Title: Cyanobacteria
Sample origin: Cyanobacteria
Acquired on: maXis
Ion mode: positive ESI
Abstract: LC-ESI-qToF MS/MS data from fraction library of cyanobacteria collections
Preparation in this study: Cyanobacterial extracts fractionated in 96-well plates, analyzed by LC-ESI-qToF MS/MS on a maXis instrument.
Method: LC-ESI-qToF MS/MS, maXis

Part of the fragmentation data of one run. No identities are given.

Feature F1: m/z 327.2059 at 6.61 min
over 60%: 325.216; 286.310 | 25 to 60%: 325.180; 324.277; 304.139; 281.925; 233.155; 145.101; 136.121; 127.142 | 5 to 25%: 321.139; 312.239; 310.308; 307.183; 304.077; 287.314; 286.203; 285.281; 285.184; 280.197; 279.907; 279.200; 270.315; 267.171; 265.184; 264.022; 256.907; 234.162; 209.131; 205.157; 201.071; 171.036; 167.145; 163.149; 163.072; 158.942

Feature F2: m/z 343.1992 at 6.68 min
over 60%: 341.210 | 5 to 25%: 341.357; 341.270; 340.302; 340.240; 326.186; 326.103; 316.942; 310.224; 304.313; 304.170; 303.168; 301.147; 289.098; 286.317; 283.172; 255.207; 224.136; 212.938; 201.147; 199.039; 197.068; 196.150; 174.127; 165.134; 163.148; 159.118; 145.106; 141.124; 135.111; 123.114 | up to 5%: 327.208; 257.189; 240.056; 203.141; 164.103

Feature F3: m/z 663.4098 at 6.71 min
over 60%: 359.219; 327.228 | 5 to 25%: 661.461; 632.807; 626.885; 537.744; 529.843; 525.994; 447.262; 439.190; 415.260; 387.251; 383.264; 373.166; 370.837; 361.231; 360.220; 359.345; 358.919; 345.237; 345.209; 342.214; 341.200; 335.264; 329.238; 328.231; 326.812; 325.212; 313.161; 311.076; 309.181; 306.051; 231.133; 211.116; 198.899; 193.172

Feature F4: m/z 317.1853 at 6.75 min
over 60%: 315.226 | 25 to 60%: 315.157; 273.187; 255.175; 237.162 | 5 to 25%: 301.216; 249.915; 247.170; 245.185; 228.185; 227.181; 227.155; 211.152; 209.130; 208.132; 203.184; 201.125; 185.128; 183.120; 179.136; 179.088; 173.129; 171.116; 159.116; 157.100; 153.090; 149.095; 147.086; 146.102; 143.069; 135.122; 133.092; 129.068; 128.060; 123.114; 117.068

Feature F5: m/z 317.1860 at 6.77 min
over 60%: 315.223 | 25 to 60%: 315.156; 301.215; 261.185; 247.163; 237.164; 209.139 | 5 to 25%: 315.184; 306.382; 273.185; 271.178; 269.227; 255.172; 246.161; 245.160; 238.163; 233.085; 223.176; 219.137; 213.132; 201.159; 201.093; 199.122; 189.170; 185.099; 175.110; 171.120; 169.129; 167.142; 166.074; 157.101; 157.069; 143.086; 143.069; 128.060; 121.101

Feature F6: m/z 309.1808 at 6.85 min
over 60%: 307.255; 306.255; 269.178; 261.181; 243.946; 221.149; 191.179; 150.027; 123.118 | 25 to 60%: 307.159; 291.886; 291.268; 277.141; 275.200; 271.018; 270.204; 270.099; 261.243; 249.183; 229.205; 223.167; 223.066; 215.141; 195.049; 183.132; 169.100; 163.151; 151.115; 151.026; 149.022; 148.112; 143.090; 142.940; 135.143; 135.122; 107.088

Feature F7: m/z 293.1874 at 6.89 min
over 60%: 249.185; 160.133 | 25 to 60%: 250.197; 173.134; 149.021 | 5 to 25%: 291.154; 273.264; 273.216; 266.901; 255.223; 251.174; 239.105; 231.171; 227.182; 224.954; 221.044; 207.183; 204.183; 197.147; 196.106; 181.875; 180.149; 179.145; 175.150; 167.104; 161.133; 161.096; 159.118; 158.961; 153.093; 149.141; 139.111; 133.099; 127.095; 119.090; 95.085

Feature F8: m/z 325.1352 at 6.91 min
over 60%: 245.077 | 5 to 25%: 323.185; 293.104; 288.250; 286.315; 282.955; 282.252; 279.196; 278.193; 277.183; 249.186; 246.083; 233.086; 231.173; 229.078; 213.167; 208.134; 159.116; 149.151; 148.125; 137.058; 119.088

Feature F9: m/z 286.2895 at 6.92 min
over 60%: 284.335 | 25 to 60%: 284.293 | 5 to 25%: 277.125; 275.266; 270.219; 268.212; 266.251; 259.013; 252.203; 248.078; 240.935; 232.946; 232.117; 224.282; 219.134; 213.164; 207.174; 204.152; 203.144; 199.173; 188.156; 187.115; 177.162; 175.145; 173.139; 171.085; 167.078; 163.148; 156.136; 151.005; 147.075; 145.113; 144.101; 128.957; 111.115; 109.102

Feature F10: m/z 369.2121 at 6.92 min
over 60%: 328.237; 327.229; 293.209; 277.175 | 25 to 60%: 367.281; 367.233; 367.202; 366.272; 351.159; 345.955; 343.156; 335.242; 334.237; 328.071; 327.154; 325.338; 314.690; 309.199; 301.145; 300.190; 295.219; 293.277; 293.158; 223.089; 207.139; 183.074; 151.157; 145.103; 139.118; 131.083 | 5 to 25%: 329.171; 324.327; 323.232; 311.209; 307.200; 215.068

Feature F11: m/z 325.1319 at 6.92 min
over 60%: 245.081 | 25 to 60%: 323.200; 302.026; 285.708; 285.273; 283.195; 280.103; 277.223; 273.151; 269.230; 267.271; 263.231; 249.179; 246.083; 241.192; 240.836; 222.145; 197.105; 189.161; 186.223; 139.108; 129.980; 105.065; 103.074 | 5 to 25%: 286.308; 133.065

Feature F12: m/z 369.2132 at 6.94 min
over 60%: 367.277; 327.227; 293.203 | 25 to 60%: 353.235; 328.173; 327.341; 327.160; 326.210; 324.324; 323.250; 323.225; 321.118; 310.147; 309.198; 301.077; 298.228; 289.183; 279.096; 277.181; 274.152; 270.194; 265.200; 235.864; 220.010; 187.074; 173.131; 156.987; 155.086; 133.065; 130.939 | 5 to 25%: 328.239
